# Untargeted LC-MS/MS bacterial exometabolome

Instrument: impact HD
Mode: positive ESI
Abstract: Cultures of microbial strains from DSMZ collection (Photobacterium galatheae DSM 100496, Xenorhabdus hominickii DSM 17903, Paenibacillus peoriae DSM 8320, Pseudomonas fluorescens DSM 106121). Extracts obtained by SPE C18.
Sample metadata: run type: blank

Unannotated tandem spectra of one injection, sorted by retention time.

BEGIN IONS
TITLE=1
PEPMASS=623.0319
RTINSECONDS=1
287.9315 4
289.9257 4
290.9116 3
331.9400 9
351.9485 7
353.9428 5
393.9603 15
413.9680 11
415.9642 12
455.9798 15
457.9764 5
475.9885 20
477.9841 30
540.0031 78
541.0084 9
558.0136 26
623.0314 100
END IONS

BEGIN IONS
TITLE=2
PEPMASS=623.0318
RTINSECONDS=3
331.9406 7
351.9467 5
393.9611 12
413.9700 9
415.9626 10
455.9809 13
457.9723 4
475.9882 14
477.9842 27
478.9803 4
540.0028 71
541.0062 8
558.0140 24
623.0319 100
END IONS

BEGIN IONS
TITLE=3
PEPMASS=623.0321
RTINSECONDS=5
331.9404 7
351.9467 4
393.9607 13
395.9528 4
413.9685 8
415.9636 8
455.9800 11
457.9773 4
475.9873 13
477.9838 28
540.0026 74
541.0057 8
558.0138 25
559.0198 4
623.0322 100
END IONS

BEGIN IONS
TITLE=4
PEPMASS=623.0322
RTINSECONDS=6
287.9309 4
289.9253 5
331.9416 8
351.9484 6
353.9438 5
393.9606 18
413.9686 11
415.9638 14
455.9795 16
457.9753 6
475.9894 20
477.9841 34
540.0027 91
541.0048 10
558.0157 29
623.0326 100
END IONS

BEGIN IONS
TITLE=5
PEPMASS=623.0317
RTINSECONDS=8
289.9255 4
331.9394 8
351.9484 7
393.9610 16
395.9560 4
413.9675 12
415.9636 11
455.9800 16
457.9791 5
475.9878 19
477.9839 31
478.9859 4
540.0035 80
541.0056 8
558.0142 34
623.0323 100
END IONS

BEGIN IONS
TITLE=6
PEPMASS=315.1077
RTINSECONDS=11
98.9321 26
104.9912 32
105.9961 3
110.0315 3
116.9464 20
134.9607 6
149.0256 100
150.0299 9
152.9743 6
158.9724 2
176.9611 8
194.9748 19
195.9733 3
212.9868 9
213.9894 2
215.0337 2
231.0433 2
292.9685 3
END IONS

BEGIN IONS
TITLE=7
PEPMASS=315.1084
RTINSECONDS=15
70.0152 7
84.0334 5
98.9324 18
104.9911 26
110.0297 36
116.9450 10
134.9602 12
149.0256 100
150.0306 10
152.9735 10
156.0449 13
162.0695 4
176.9594 7
194.9734 21
212.9861 7
235.1000 7
253.1071 4
292.9678 8
END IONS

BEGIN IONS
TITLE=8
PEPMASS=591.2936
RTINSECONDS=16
110.0298 39
157.0651 18
185.0643 23
223.1314 68
224.1341 12
235.0709 33
251.1312 41
314.1177 13
332.1326 100
333.1352 22
361.1843 12
376.1766 20
379.1973 11
424.7077 21
425.2094 13
425.7173 14
474.2466 12
591.2950 37
END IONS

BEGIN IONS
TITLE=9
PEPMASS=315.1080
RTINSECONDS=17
98.9315 9
104.9907 38
105.9935 6
110.0313 5
116.9466 18
134.9595 14
149.0255 100
150.0286 6
152.9762 3
176.9602 13
178.9951 4
194.9725 31
207.1042 3
212.9875 13
214.9780 4
268.0698 3
274.9568 5
292.9712 6
END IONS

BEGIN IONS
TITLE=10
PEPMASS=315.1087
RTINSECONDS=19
95.0080 3
98.9315 22
101.9085 2
104.9903 38
105.9942 5
110.0305 6
116.9458 13
134.9609 17
149.0264 100
150.0290 12
152.9737 9
156.0453 5
176.9581 10
194.9734 23
196.9647 2
197.0262 3
212.9874 11
292.9699 9
END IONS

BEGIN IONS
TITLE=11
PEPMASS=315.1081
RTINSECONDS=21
84.0335 3
98.9319 19
104.9909 39
105.9942 6
110.0280 6
116.9459 19
134.9608 5
149.0250 100
150.0291 9
152.9734 6
158.9371 3
176.9610 7
194.9727 28
212.9870 10
231.0256 3
250.9121 3
274.9598 4
292.9749 6
END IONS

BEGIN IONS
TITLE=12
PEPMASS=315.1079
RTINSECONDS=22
98.9313 16
104.9912 35
105.9944 3
110.0296 7
116.9462 5
134.9595 7
149.0260 100
150.0296 9
152.9742 7
156.0420 4
176.9589 11
178.9576 3
194.9727 14
212.9861 15
231.0053 3
235.0976 3
274.9517 4
292.9649 5
END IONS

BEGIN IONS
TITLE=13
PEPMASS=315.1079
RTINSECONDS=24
98.9311 16
104.9914 47
105.9973 4
110.0290 4
116.9456 15
134.9616 12
149.0254 100
150.0286 10
152.9744 8
156.0448 6
176.9595 5
194.9725 26
212.9856 16
233.0515 3
235.0960 2
274.9552 2
292.9693 6
END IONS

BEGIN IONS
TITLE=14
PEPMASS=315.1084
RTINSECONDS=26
98.9312 19
104.9905 46
110.0308 7
116.9466 11
134.9613 6
149.0254 100
150.0308 10
152.9724 10
156.0473 4
176.9600 13
178.9903 3
194.9755 27
212.9863 15
217.0861 3
232.9424 2
274.9572 2
292.9687 7
END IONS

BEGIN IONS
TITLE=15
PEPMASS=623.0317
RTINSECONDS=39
331.9414 8
351.9482 5
353.9430 4
393.9604 13
413.9671 9
415.9644 10
455.9788 10
457.9779 4
475.9874 16
477.9851 29
540.0030 74
541.0060 10
558.0135 25
623.0314 100
END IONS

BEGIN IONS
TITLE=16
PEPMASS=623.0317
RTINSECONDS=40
289.9260 6
331.9392 9
333.9351 4
351.9491 7
353.9428 4
393.9616 18
413.9677 11
415.9640 10
455.9811 15
457.9771 5
475.9887 17
477.9840 37
478.9827 4
540.0040 84
541.0046 11
558.0135 28
623.0320 100
END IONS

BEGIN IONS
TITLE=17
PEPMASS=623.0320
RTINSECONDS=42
287.9304 4
289.9269 4
331.9399 8
351.9471 6
393.9616 17
413.9687 12
415.9653 13
455.9805 13
457.9762 4
475.9883 17
477.9837 31
478.9845 4
540.0029 77
541.0050 7
558.0143 29
559.0135 4
623.0319 100
END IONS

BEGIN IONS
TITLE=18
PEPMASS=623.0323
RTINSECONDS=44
331.9399 8
351.9474 5
393.9615 14
413.9674 8
415.9633 9
455.9808 13
457.9766 4
475.9867 14
477.9832 28
540.0023 72
541.0061 9
558.0148 26
623.0319 100
END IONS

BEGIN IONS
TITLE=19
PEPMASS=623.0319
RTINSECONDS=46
289.9245 5
331.9388 11
351.9483 6
353.9423 4
393.9614 18
413.9688 12
415.9643 12
455.9805 14
457.9774 5
475.9876 17
477.9839 29
478.9838 5
540.0027 92
541.0076 9
558.0137 28
623.0320 100
END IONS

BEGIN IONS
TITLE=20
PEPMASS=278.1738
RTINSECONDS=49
98.9320 100
105.0273 6
111.9430 5
116.9461 78
117.0292 8
132.9221 9
134.9599 73
135.9648 5
148.9874 10
150.9368 9
152.9727 49
155.0519 6
173.9545 7
176.9806 11
191.0544 5
192.9493 6
194.9760 9
212.9882 6
END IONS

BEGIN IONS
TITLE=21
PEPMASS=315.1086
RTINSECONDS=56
98.9325 17
99.9357 3
104.9914 43
110.0297 5
116.9459 14
117.9532 2
134.9607 22
149.0257 100
150.0274 9
152.9772 8
156.0408 2
176.9599 14
194.9724 27
212.9858 14
292.9669 6
END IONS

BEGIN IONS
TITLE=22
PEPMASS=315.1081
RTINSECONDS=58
98.9315 27
104.9911 37
110.0294 5
116.9454 10
134.9587 10
149.0255 100
150.0294 10
152.9739 4
156.0433 4
176.9586 6
194.9736 28
195.9767 4
196.9688 3
212.9851 12
233.0518 3
235.0994 3
250.9513 2
292.9723 5
END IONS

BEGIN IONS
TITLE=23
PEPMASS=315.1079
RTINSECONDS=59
98.9314 28
104.9904 36
105.9953 4
110.0288 4
116.9462 19
134.9589 9
149.0258 100
150.0281 8
152.9731 17
156.0436 4
158.9755 3
176.9606 21
194.9740 30
197.9457 3
212.9859 18
235.0944 5
292.9720 5
310.9810 3
END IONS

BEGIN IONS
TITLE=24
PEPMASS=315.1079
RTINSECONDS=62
98.9310 14
104.9916 30
105.9947 2
110.0291 8
116.9476 17
129.0641 2
134.9600 13
149.0255 100
150.0297 11
152.9753 4
156.0444 2
176.9583 11
194.9735 22
212.9860 9
215.9573 2
217.0859 2
274.9630 3
292.9720 8
END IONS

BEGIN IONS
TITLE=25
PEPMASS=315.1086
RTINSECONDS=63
98.9315 23
99.9340 2
104.9908 29
110.0296 7
116.9467 13
134.9607 14
149.0256 100
150.0282 13
152.9736 8
156.0404 3
174.9959 2
176.9600 7
194.9724 25
212.9846 15
215.9585 4
235.0966 5
274.9626 2
292.9712 9
END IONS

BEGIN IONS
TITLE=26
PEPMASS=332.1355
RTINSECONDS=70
98.9318 4
104.9911 28
116.9461 2
134.9590 2
149.0256 100
150.0304 11
150.9284 1
151.0317 1
165.0230 1
173.9306 1
176.9608 2
192.9285 1
194.9737 4
210.9457 3
212.9861 3
231.0677 1
247.0650 2
292.9708 4
END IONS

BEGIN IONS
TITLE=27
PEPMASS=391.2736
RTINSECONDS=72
98.9287 6
116.9478 5
148.9896 100
149.9931 14
167.0020 12
194.9728 5
210.9465 6
274.9568 5
292.9676 7
END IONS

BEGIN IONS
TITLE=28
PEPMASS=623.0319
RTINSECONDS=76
289.9269 5
291.9208 4
331.9399 8
351.9473 6
353.9426 5
393.9608 16
413.9684 11
415.9639 13
455.9807 14
457.9766 4
475.9879 16
477.9835 34
540.0032 87
541.0062 9
558.0139 27
559.0186 4
623.0315 100
END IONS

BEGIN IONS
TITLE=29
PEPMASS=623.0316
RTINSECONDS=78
289.9264 5
331.9412 6
351.9474 6
353.9422 5
393.9613 16
413.9681 9
415.9637 11
455.9813 15
457.9775 5
475.9878 19
477.9839 31
478.9825 4
540.0037 80
541.0065 10
558.0155 32
623.0320 100
END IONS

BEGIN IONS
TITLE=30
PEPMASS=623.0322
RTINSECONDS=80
289.9268 5
331.9412 7
351.9482 5
393.9604 14
413.9678 10
415.9636 10
455.9816 14
457.9763 5
475.9897 14
477.9830 32
540.0026 78
541.0084 8
558.0146 28
623.0312 100
END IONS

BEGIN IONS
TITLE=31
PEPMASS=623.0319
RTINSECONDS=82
287.9279 4
289.9251 6
331.9404 9
351.9475 6
353.9447 4
393.9613 15
413.9689 12
415.9651 14
455.9814 17
457.9764 4
475.9890 19
477.9839 30
540.0033 79
541.0057 8
558.0145 27
559.0201 4
623.0317 100
END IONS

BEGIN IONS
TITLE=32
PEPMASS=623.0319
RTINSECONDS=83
289.9268 5
331.9397 7
351.9491 6
353.9436 5
393.9616 14
413.9687 10
415.9640 11
455.9811 15
457.9768 5
475.9877 19
477.9837 30
540.0034 74
541.0050 8
558.0146 30
623.0322 100
END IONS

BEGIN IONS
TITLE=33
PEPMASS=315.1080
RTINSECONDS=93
98.9315 20
104.9901 32
105.9946 4
110.0314 4
116.9454 10
134.9594 11
149.0252 100
150.0277 9
152.9729 6
156.0404 3
176.9580 13
194.9733 22
196.9745 2
212.9879 13
215.9616 3
235.0929 2
292.9674 4
END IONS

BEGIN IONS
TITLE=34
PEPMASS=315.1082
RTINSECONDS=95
98.9308 22
104.9905 36
110.0312 7
116.9454 6
134.9588 14
149.0258 100
150.0314 7
152.9735 12
156.0466 4
176.9599 12
177.9633 3
194.9738 27
196.9697 2
212.9858 26
215.9585 2
235.0963 2
292.9683 13
END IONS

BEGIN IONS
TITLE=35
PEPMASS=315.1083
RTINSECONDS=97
98.9327 17
104.9909 35
105.9947 3
110.0307 5
116.9445 14
134.9603 17
149.0264 100
150.0303 10
151.0287 3
152.9731 5
176.9615 7
194.9728 18
197.9434 3
198.9987 2
212.9853 16
214.9807 2
235.0956 3
292.9707 9
END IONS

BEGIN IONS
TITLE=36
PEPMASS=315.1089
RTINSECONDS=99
98.9318 25
104.9906 41
105.9978 3
110.0286 8
116.9491 8
134.9590 11
149.0252 100
150.0281 9
152.9738 13
156.0440 3
176.9598 11
177.9618 3
194.9743 30
208.9421 2
212.9884 10
233.0465 3
235.1022 3
292.9659 9
END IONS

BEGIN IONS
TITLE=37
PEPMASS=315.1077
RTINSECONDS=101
98.9313 27
104.9912 41
105.9957 5
110.0296 8
116.9462 24
134.9597 11
149.0261 100
150.0299 10
152.9737 7
156.0431 3
176.9592 13
190.9370 3
194.9731 20
212.9854 17
215.9613 3
250.9538 3
254.9897 2
292.9669 7
END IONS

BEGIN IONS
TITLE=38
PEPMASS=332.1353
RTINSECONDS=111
75.9644 1
98.9322 6
104.9912 33
105.9938 4
116.9457 8
149.0255 100
150.0305 10
154.9106 1
176.9599 5
192.9323 2
194.9729 11
210.9433 4
212.9841 4
229.0508 1
233.0455 2
237.9075 1
254.9856 2
292.9655 2
END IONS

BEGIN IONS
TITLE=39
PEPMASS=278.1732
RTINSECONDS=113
98.9314 100
105.0281 6
116.9458 75
117.0295 8
129.0329 6
132.9217 8
134.9595 44
148.9901 9
150.9376 7
152.9738 35
168.9489 6
176.9562 9
176.9767 16
191.0543 8
194.9840 19
212.9838 7
233.1091 5
236.9635 6
END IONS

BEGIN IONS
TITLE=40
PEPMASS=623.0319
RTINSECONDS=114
289.9272 5
291.9212 4
331.9398 8
351.9469 7
353.9424 5
393.9614 18
413.9670 12
415.9633 12
455.9809 17
457.9777 5
475.9868 17
477.9841 34
540.0032 88
541.0043 10
558.0138 30
559.0166 4
623.0322 100
END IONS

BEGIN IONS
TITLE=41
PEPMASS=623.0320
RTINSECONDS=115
289.9268 6
331.9403 10
351.9482 9
353.9430 4
393.9608 16
413.9692 12
415.9653 11
455.9797 15
457.9748 6
475.9870 19
477.9839 37
540.0034 80
541.0066 9
558.0156 30
623.0320 100
END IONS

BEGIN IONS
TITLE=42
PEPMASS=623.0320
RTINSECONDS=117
289.9266 5
291.9229 4
331.9401 9
351.9482 7
353.9429 5
393.9619 16
413.9680 10
415.9644 12
455.9806 16
457.9761 6
475.9884 17
477.9832 36
540.0026 82
541.0077 8
558.0152 32
623.0322 100
END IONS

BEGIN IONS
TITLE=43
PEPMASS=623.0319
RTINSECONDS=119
289.9257 5
329.9421 4
331.9401 7
333.9344 4
351.9476 6
353.9431 4
393.9601 15
413.9673 10
415.9643 10
455.9814 16
457.9764 5
475.9889 17
477.9844 30
540.0034 82
541.0056 10
558.0148 30
559.0187 4
623.0318 100
END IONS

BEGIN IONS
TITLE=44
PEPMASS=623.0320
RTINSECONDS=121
289.9260 4
331.9402 7
333.9360 4
351.9471 6
353.9423 4
393.9621 14
413.9685 12
415.9628 11
455.9807 13
457.9752 4
475.9886 17
477.9835 32
478.9813 4
540.0030 78
541.0067 9
558.0137 26
559.0163 4
623.0318 100
END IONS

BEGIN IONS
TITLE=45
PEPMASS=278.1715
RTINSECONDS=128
83.0007 4
91.0069 8
98.9314 100
104.9900 4
105.0245 4
116.9459 79
134.9595 71
135.9627 4
148.9914 8
150.9341 9
152.9739 34
176.9596 13
179.0572 4
194.9719 21
194.9900 20
212.9854 10
214.9985 9
236.9599 12
END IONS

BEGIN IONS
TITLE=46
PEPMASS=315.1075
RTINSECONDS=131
98.9314 25
104.9905 39
105.9940 5
110.0300 19
116.9443 11
134.9598 14
149.0255 100
150.0288 10
152.9726 11
156.0428 9
176.9592 13
194.9732 32
212.9868 13
215.9628 2
235.0956 5
252.9527 3
253.1021 3
292.9700 10
END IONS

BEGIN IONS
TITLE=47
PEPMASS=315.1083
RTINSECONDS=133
95.0179 3
98.9310 20
104.9910 46
105.9944 4
110.0299 14
116.9463 16
134.9595 19
149.0259 100
150.0301 10
152.9729 9
156.0455 5
176.9595 8
194.9732 30
212.9867 17
214.9935 3
235.0979 7
274.9578 5
292.9653 8
END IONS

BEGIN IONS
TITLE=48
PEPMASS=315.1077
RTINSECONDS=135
98.9313 30
104.9905 39
105.9950 5
110.0306 26
116.9466 21
134.9604 15
149.0260 100
150.0293 13
152.9727 11
156.0427 16
176.9601 12
194.9729 33
197.9512 4
212.9463 4
212.9860 20
235.0950 10
253.1115 4
292.9680 5
END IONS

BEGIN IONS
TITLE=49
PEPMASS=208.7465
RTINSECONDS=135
83.0135 5
86.0492 7
104.9912 13
110.0302 100
111.0331 10
132.0638 9
149.0276 6
150.9367 5
156.0432 27
161.9422 5
162.0715 11
166.9518 5
171.8777 5
185.0000 5
207.0989 6
END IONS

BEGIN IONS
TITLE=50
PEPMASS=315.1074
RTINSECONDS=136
70.0127 4
83.0152 3
98.9318 20
104.9909 26
110.0300 25
116.9452 12
134.9612 13
149.0258 100
150.0287 15
152.9744 4
156.0447 9
158.9737 3
176.9603 10
194.9724 26
212.9854 15
233.0488 3
235.0972 4
292.9706 7
END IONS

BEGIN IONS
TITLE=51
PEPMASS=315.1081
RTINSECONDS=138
70.0152 4
98.9313 19
104.9908 49
110.0293 19
116.9459 15
134.9602 16
149.0259 100
150.0290 4
152.9733 7
156.0439 22
176.9593 9
191.1063 4
194.9722 31
195.9746 5
212.9855 14
235.0985 7
253.1088 3
292.9670 5
END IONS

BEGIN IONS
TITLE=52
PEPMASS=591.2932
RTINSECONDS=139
110.0295 23
157.0657 11
178.1043 10
185.0626 19
223.1302 31
235.0698 32
240.1174 11
251.1289 26
332.1313 100
333.1348 19
361.1855 13
376.1804 13
411.7190 16
424.7125 20
425.2144 14
474.2434 10
501.2296 9
591.2955 43
END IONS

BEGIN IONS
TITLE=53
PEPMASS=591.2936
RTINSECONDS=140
110.0301 32
157.0683 10
185.0643 26
187.0778 10
223.1303 31
235.0701 27
251.1303 19
314.1198 13
332.1321 100
333.1316 14
361.1858 11
367.1920 9
376.1744 15
379.1978 9
424.7092 18
425.2094 13
501.2268 8
591.2952 44
END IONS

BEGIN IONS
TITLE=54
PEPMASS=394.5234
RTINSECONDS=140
70.0145 27
83.9966 19
102.0116 23
110.0297 71
130.0128 34
148.0269 37
148.9900 17
149.0263 25
149.9951 14
178.1060 18
223.1328 100
235.0692 14
240.1111 23
251.1311 49
292.9704 27
361.1862 30
376.1799 21
379.1975 18
END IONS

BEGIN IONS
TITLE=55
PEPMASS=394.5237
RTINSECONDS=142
70.0142 33
83.9978 23
84.0326 19
102.0119 28
110.0302 82
129.0644 26
130.0128 39
138.0289 14
148.0255 46
149.0269 23
178.1041 31
223.1322 100
251.1314 44
292.9685 23
361.1855 34
362.1873 16
376.1817 32
379.1988 20
END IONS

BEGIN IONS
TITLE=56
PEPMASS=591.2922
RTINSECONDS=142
70.0132 8
110.0293 26
157.0644 14
185.0630 28
223.1309 37
235.0692 26
251.1299 19
314.1222 9
332.1314 100
333.1350 20
361.1882 10
376.1828 14
376.6787 8
379.1982 8
424.7092 21
425.2106 15
425.7178 9
591.2939 36
END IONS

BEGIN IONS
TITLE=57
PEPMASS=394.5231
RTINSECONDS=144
70.0153 19
83.9991 29
84.0334 22
102.0134 34
110.0303 100
129.0634 28
130.0132 30
148.0273 64
148.9889 22
149.0253 24
178.1047 37
217.0574 19
223.1319 97
251.1294 59
292.9692 34
361.1841 31
376.1824 35
379.1993 30
END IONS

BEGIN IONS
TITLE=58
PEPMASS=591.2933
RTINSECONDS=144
110.0293 20
157.0642 15
185.0624 32
223.1306 28
235.0679 15
251.1289 23
332.1312 100
333.1318 17
361.1863 9
376.1819 9
376.6814 9
411.7183 12
424.7098 32
425.2115 11
460.2443 14
572.3066 8
582.2903 9
591.2974 29
END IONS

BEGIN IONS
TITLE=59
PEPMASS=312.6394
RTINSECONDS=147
93.0017 5
98.9304 9
104.9914 24
110.0294 66
116.9453 13
134.9617 10
149.0255 100
152.9739 7
156.0440 39
166.0284 6
176.9594 13
194.9722 33
207.0985 10
212.9868 27
217.0871 6
235.0976 37
236.1017 7
253.1094 23
END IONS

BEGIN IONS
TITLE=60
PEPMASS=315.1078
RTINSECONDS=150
98.9317 18
104.9909 37
105.9958 5
110.0299 55
111.0317 6
116.9456 12
134.9591 6
149.0255 100
150.0285 10
152.9751 9
156.0446 10
162.0730 6
176.9617 10
194.9738 24
212.9857 18
214.9956 5
235.0947 16
292.9674 7
END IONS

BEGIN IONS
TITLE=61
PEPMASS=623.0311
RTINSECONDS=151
331.9402 6
351.9475 5
393.9612 16
413.9675 12
415.9633 12
455.9807 13
457.9772 6
475.9883 17
477.9837 29
540.0029 79
541.0066 8
558.0140 25
623.0316 100
END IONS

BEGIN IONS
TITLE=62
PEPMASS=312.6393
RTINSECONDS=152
93.0001 8
98.9324 11
104.9912 37
110.0296 99
116.9467 10
134.9586 8
137.0359 9
149.0258 100
156.0448 53
162.0730 7
176.9586 17
194.9732 42
207.0978 9
212.9865 38
217.0845 10
235.0962 63
236.1003 13
253.1093 30
END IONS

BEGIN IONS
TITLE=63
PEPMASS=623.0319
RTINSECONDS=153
289.9256 5
331.9415 7
351.9476 6
353.9433 5
393.9604 17
413.9680 14
415.9648 11
455.9815 14
457.9788 4
475.9879 18
477.9840 31
540.0035 83
541.0029 11
558.0146 27
559.0186 4
623.0319 100
END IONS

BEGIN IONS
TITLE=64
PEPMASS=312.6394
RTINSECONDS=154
70.0119 6
98.9344 8
104.9916 28
110.0306 92
149.0265 100
150.0242 6
152.9721 6
156.0435 69
162.0672 6
166.0277 7
172.9184 5
176.9596 18
194.9728 33
212.9837 19
217.0881 7
235.0963 38
236.1016 7
253.1086 32
END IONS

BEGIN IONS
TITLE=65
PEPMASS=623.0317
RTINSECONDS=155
289.9260 5
331.9401 9
351.9471 7
353.9447 4
393.9615 18
413.9677 12
415.9655 12
455.9797 15
457.9778 5
475.9889 18
477.9834 31
478.9854 4
540.0032 84
541.0046 10
558.0140 31
559.0176 4
623.0320 100
END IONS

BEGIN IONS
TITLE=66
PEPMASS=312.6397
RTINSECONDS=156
98.9315 7
104.9911 19
110.0301 82
116.9469 10
149.0258 100
156.0445 56
166.0274 10
176.9622 9
190.9351 7
194.9735 30
201.0996 6
207.0955 13
212.9856 22
235.0961 48
236.1018 10
244.1506 7
253.1087 28
254.1123 10
END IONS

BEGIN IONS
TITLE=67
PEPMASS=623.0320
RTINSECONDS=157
289.9258 6
331.9401 8
351.9463 7
353.9439 4
393.9607 18
395.9571 4
413.9682 15
415.9639 10
455.9802 14
457.9775 5
475.9872 21
477.9832 32
540.0042 84
541.0057 10
558.0134 28
559.0178 4
623.0319 100
END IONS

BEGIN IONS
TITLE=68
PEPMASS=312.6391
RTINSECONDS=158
83.0130 7
98.9318 8
104.9907 20
110.0297 83
111.0333 11
149.0259 100
156.0443 42
162.0666 6
166.0311 10
176.9608 15
190.9333 8
194.9735 29
207.0965 13
212.9858 18
217.0826 10
235.0954 31
244.1458 11
253.1083 19
END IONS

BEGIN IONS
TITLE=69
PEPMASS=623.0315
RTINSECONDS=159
289.9258 4
331.9422 6
351.9488 6
393.9602 16
413.9685 9
415.9622 10
455.9797 14
475.9882 15
477.9845 28
478.9843 3
540.0039 76
541.0060 9
558.0137 28
623.0325 100
END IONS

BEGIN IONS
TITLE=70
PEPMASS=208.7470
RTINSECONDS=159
70.0144 11
80.9992 2
83.0126 7
86.0506 2
93.0000 11
95.0158 3
104.9916 2
110.0299 100
111.0327 4
132.9235 2
149.0390 2
156.0444 22
157.0438 2
162.0718 8
162.9332 2
166.0328 2
196.9837 2
207.0959 5
END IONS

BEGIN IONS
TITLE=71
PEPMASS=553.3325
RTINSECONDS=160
70.0140 9
120.0409 5
126.0169 4
136.0375 5
147.0426 24
169.1025 6
183.1205 15
197.1022 6
211.1188 30
212.1204 6
227.0835 7
244.1082 100
245.1046 19
246.0983 4
283.1264 5
343.1832 8
440.2410 3
553.3303 12
END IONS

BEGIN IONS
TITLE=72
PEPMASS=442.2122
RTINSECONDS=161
74.0094 31
83.9975 48
86.0500 35
102.0114 53
110.0297 100
116.0305 52
129.0639 55
140.0351 63
156.0436 30
168.0343 28
185.0655 28
203.0769 67
217.0582 69
227.0424 29
231.0733 31
235.0966 42
245.0552 81
253.1093 38
END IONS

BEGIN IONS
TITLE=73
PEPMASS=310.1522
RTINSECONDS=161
70.0139 23
84.0338 12
104.0095 17
110.0303 72
120.0410 12
129.0645 19
147.0784 45
152.9117 12
156.0421 34
170.9252 13
188.9383 14
217.1068 43
226.1328 20
235.0968 24
244.1451 100
245.1492 16
253.1091 17
300.1550 13
END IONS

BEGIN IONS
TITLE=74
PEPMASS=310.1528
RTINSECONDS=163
70.0137 27
84.0348 11
104.0104 21
110.0305 30
120.0422 18
129.0643 27
130.0497 15
147.0784 27
156.0440 29
170.9245 9
188.9352 13
217.1083 36
226.1310 11
235.0973 22
244.1445 100
245.1095 10
245.1499 14
300.1542 12
END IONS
